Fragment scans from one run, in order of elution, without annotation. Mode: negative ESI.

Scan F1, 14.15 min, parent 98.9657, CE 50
(59.2121 816)
(74.0728 1000)

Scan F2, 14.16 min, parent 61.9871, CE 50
(61.9615 5)
(61.9871 1000)
(61.9952 208)

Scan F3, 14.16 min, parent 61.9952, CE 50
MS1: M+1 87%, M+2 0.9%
(61.9872 1000)
(61.9952 203)

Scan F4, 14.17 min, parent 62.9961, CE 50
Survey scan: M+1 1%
(62.9961 1000)

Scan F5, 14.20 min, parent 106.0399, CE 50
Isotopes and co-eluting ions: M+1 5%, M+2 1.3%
(64.0181 195)
(65.0133 211)
(79.0290 13)
(84.8912 10)
(95.9595 8)
(100.8698 11)
(106.0400 1000)

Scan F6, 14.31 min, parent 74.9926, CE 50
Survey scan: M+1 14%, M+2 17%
(59.9662 11)
(74.9926 1000)

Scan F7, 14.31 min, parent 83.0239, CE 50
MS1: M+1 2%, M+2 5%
(51.0715 9)
(56.0003 11)
(65.0133 17)
(68.0003 20)
(83.0239 1000)

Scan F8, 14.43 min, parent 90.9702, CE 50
(50.0024 525)
(59.9661 66)
(64.0055 21)
(64.0181 62)
(74.9896 571)
(90.9702 1000)

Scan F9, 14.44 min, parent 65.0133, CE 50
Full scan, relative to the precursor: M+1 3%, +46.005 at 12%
(62.9585 6)
(65.0133 1000)

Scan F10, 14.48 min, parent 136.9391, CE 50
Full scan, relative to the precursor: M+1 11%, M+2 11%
(79.0682 5)
(79.9561 17)
(120.9442 8)
(136.9391 1000)

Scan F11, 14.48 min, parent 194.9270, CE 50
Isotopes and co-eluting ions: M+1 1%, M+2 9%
(96.9590 1000)
(136.9390 33)

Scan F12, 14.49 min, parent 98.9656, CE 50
(81.9520 342)
(98.9630 1000)

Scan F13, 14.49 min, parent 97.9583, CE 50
(80.9556 62)
(97.9583 1000)

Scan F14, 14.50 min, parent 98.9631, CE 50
(81.9520 330)
(98.9630 1000)

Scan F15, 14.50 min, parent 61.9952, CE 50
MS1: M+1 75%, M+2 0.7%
(61.9619 6)
(61.9872 1000)
(61.9952 234)

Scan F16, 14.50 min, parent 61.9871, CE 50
(61.9615 6)
(61.9872 1000)
(61.9952 232)

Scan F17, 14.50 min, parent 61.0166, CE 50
(60.9669 8)
(60.9919 1000)

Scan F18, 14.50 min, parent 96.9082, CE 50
(79.9562 1000)
(96.9088 112)

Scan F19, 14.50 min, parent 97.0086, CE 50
(79.9562 1000)
(97.0077 82)

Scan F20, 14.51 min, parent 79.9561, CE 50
(63.9203 6)
(73.9241 7)
(79.9562 1000)

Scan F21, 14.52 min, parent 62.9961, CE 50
(56.9185 5)
(60.9920 7)
(62.9961 1000)

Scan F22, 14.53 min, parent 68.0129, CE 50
(50.0024 698)
(65.9973 26)
(68.0130 1000)

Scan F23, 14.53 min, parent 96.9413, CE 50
(79.9562 1000)

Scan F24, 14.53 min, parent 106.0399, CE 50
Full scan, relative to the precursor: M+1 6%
(64.0181 154)
(65.0133 206)
(79.0290 15)
(106.0400 1000)

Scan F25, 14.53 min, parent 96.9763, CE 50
(79.9562 1000)

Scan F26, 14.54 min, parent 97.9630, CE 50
(80.9556 374)
(80.9600 54)
(97.9630 1000)

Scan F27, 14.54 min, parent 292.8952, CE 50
(59.9695 31)
(65.0085 37)
(76.0880 32)
(96.9590 1000)
(173.9724 31)
(195.1559 33)
(215.2530 31)
(219.1879 73)

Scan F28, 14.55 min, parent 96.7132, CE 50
(79.9563 1000)

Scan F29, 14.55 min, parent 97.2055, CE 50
(79.9562 1000)

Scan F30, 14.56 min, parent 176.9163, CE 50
(96.9590 1000)

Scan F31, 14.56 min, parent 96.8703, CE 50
(79.9562 1000)

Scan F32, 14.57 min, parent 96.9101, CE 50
(79.9562 1000)
(96.9074 79)

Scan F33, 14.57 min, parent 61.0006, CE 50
(60.9661 5)
(60.9919 1000)
(61.0169 8)

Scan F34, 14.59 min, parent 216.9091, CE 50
(96.9590 536)
(136.9391 1000)

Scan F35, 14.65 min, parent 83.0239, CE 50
(50.0020 10)
(68.0004 24)
(68.9995 10)
(83.0239 1000)

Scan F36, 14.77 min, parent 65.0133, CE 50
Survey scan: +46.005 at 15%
(64.0055 44)
(64.9858 8)
(65.0133 1000)

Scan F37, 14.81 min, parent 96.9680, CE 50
(79.9562 1000)

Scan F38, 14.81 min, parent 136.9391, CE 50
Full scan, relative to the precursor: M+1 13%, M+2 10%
(79.9562 22)
(120.9441 7)
(136.9391 1000)

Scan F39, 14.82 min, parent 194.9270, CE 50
(96.9590 1000)

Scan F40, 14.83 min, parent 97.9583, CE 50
(79.9562 6)
(80.9556 64)
(97.9584 1000)

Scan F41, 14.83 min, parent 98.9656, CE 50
(81.9520 370)
(98.9628 1000)

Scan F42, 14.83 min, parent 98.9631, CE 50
(81.9520 373)
(98.9629 1000)

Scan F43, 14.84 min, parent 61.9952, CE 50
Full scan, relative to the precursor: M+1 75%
(61.9619 7)
(61.9872 1000)
(61.9952 236)

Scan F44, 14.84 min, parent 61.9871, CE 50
(61.9615 7)
(61.9872 1000)
(61.9952 212)

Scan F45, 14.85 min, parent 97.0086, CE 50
(79.9562 1000)
(97.0078 76)

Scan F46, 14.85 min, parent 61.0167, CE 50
(60.9665 10)
(60.9919 1000)
(61.0163 9)

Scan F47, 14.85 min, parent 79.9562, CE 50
(61.9694 7)
(79.9562 1000)

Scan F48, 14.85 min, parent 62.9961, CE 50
(60.9920 8)
(62.9961 1000)

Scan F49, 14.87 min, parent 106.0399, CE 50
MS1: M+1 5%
(64.0181 163)
(65.0133 218)
(79.0289 16)
(106.0400 1000)

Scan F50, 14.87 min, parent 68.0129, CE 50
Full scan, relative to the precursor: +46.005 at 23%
(50.0024 744)
(65.9973 39)
(68.0130 1000)

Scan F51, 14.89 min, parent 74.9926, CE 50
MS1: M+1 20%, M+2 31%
(51.6586 16)
(52.8318 14)
(54.1876 15)
(56.0287 15)
(59.2344 15)
(59.9661 40)
(61.8907 13)
(66.0163 14)
(66.0978 22)
(72.0647 15)
(72.7928 14)
(74.9926 1000)

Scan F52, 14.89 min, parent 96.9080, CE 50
(79.9562 1000)
(96.9088 144)

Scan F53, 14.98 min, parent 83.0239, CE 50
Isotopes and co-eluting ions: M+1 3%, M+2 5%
(59.0033 6)
(65.0133 25)
(68.0004 21)
(83.0239 1000)

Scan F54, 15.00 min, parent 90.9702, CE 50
(50.0024 991)
(59.0126 33)
(59.9661 86)
(64.0180 96)
(74.9896 670)
(89.0761 30)
(90.9702 1000)

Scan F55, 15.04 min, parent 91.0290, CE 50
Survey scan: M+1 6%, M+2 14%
(50.0024 442)
(59.9661 29)
(64.0055 32)
(64.0180 43)
(65.0133 23)
(74.9896 275)
(91.0290 1000)

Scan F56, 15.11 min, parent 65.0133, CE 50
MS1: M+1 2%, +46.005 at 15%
(64.0055 44)
(64.9860 5)
(65.0133 1000)

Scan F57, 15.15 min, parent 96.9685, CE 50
(79.9562 1000)

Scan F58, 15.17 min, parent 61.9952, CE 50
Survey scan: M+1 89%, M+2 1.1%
(61.9872 1000)
(61.9952 182)

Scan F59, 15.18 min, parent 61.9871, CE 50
(61.9871 1000)
(61.9951 171)

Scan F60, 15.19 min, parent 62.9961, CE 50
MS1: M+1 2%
(62.9698 5)
(62.9961 1000)

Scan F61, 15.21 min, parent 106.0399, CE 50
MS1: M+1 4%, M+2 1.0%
(64.0181 179)
(65.0133 214)
(79.0290 21)
(106.0400 1000)

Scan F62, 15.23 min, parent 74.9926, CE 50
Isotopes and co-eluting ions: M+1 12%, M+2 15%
(56.9720 5)
(69.0309 5)
(74.9926 1000)

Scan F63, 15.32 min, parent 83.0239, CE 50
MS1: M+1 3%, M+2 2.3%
(64.8833 10)
(65.0133 21)
(65.9974 11)
(68.0004 29)
(80.0727 8)
(83.0239 1000)

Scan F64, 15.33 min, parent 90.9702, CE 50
(50.0024 925)
(59.9661 42)
(64.0054 44)
(64.0181 108)
(65.0132 35)
(74.9896 494)
(90.9702 1000)

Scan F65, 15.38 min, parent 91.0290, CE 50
(50.0024 431)
(59.9661 24)
(64.0055 24)
(64.0180 71)
(65.0134 18)
(74.9896 242)
(85.0909 13)
(91.0290 1000)

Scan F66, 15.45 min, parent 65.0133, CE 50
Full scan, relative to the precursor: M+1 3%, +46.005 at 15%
(64.0055 55)
(65.0133 1000)

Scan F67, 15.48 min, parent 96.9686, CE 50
(78.9658 139)
(79.9562 1000)

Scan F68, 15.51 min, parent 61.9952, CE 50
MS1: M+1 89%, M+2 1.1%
(61.9872 1000)
(61.9952 180)

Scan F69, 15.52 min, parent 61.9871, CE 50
(61.9872 1000)
(61.9951 182)

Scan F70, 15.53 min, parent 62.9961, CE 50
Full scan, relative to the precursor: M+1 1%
(56.9028 6)
(62.9961 1000)

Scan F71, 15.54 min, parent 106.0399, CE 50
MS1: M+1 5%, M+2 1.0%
(64.0181 156)
(65.0133 212)
(79.0291 14)
(106.0400 1000)

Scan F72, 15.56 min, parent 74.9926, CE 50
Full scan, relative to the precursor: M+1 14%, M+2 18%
(59.9661 12)
(74.9926 1000)

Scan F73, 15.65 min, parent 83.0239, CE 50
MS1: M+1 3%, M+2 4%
(61.0279 8)
(65.0133 20)
(68.0004 21)
(83.0239 1000)

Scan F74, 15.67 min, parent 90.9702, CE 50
(50.0024 795)
(59.9661 35)
(64.0056 29)
(64.0180 98)
(65.0133 41)
(74.9896 432)
(90.9702 1000)

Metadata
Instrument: Q Exactive
Run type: pooled QC
Method: data-dependent acquisition, negative mode, collision energy 50
Sample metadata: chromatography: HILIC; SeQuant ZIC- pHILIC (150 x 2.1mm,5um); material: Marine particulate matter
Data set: Homarine catabolism: Isotope-tracing metabolomics experiments for cruise TN397
